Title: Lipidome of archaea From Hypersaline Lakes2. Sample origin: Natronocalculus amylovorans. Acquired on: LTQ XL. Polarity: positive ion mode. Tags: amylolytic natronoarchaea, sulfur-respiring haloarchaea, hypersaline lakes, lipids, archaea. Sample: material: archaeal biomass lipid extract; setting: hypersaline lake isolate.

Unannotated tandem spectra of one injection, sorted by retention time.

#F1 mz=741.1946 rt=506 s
310.2356 : 0.205
338.2480 : 0.191
339.2116 : 0.165
356.0458 : 0.681
357.0628 : 0.255
384.0646 : 1.000
385.0600 : 0.332
581.3287 : 0.271
687.2414 : 0.160
705.2421 : 0.392
722.2998 : 0.213
723.2649 : 0.870
724.2748 : 0.333
739.3477 : 0.372

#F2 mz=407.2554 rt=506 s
360.1799 : 1.000
361.2188 : 0.256
362.1525 : 0.028
405.0361 : 0.012

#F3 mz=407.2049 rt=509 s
360.0872 : 1.000
361.1856 : 0.264
362.2914 : 0.028

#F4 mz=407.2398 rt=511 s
360.2131 : 1.000
361.1526 : 0.225
362.1267 : 0.037
405.0633 : 0.013

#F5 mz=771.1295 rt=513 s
338.1733 : 0.201
339.2855 : 0.275
340.3358 : 0.117
383.9713 : 0.454
385.0554 : 1.000
386.1179 : 0.466
386.9541 : 0.128
734.6746 : 0.089
735.3026 : 0.103
751.3327 : 0.104
752.4804 : 0.128
753.1996 : 0.401
754.2450 : 0.116
769.3671 : 0.188

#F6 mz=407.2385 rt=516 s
360.2006 : 1.000
361.1912 : 0.233
362.2462 : 0.026
405.2376 : 0.011

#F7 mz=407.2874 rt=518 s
360.2337 : 1.000
361.1113 : 0.255
362.2015 : 0.040

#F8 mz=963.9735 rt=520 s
240.8039 : 0.339
326.6714 : 0.832
430.9874 : 0.336
516.9086 : 0.842
584.6337 : 1.000
585.6492 : 0.321
602.7070 : 0.518
670.6339 : 0.743
671.6155 : 0.343
688.8508 : 0.405
756.5302 : 0.568
842.5014 : 0.423
946.7325 : 0.768
947.7207 : 0.362

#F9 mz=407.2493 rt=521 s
360.1281 : 1.000
361.1408 : 0.227
362.1547 : 0.043
388.0977 : 0.011

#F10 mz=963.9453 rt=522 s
344.9894 : 0.282
430.9822 : 0.429
498.5101 : 1.000
516.8927 : 0.627
584.1604 : 0.306
584.7799 : 0.750
602.9202 : 0.587
669.9764 : 0.367
670.8333 : 0.812
756.3683 : 0.672
757.5770 : 0.275
860.7820 : 0.276
928.5522 : 0.248
946.7056 : 0.820

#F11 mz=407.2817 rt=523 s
360.1610 : 1.000
361.1059 : 0.264
362.1674 : 0.039

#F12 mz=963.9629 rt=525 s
326.7460 : 0.684
344.9414 : 0.448
412.1298 : 0.450
412.8541 : 0.381
430.8025 : 0.497
498.4310 : 0.804
516.9030 : 0.555
584.5350 : 1.000
602.8340 : 0.545
670.8114 : 0.872
688.8900 : 0.430
756.7944 : 0.582
842.3881 : 0.490
946.9124 : 0.798
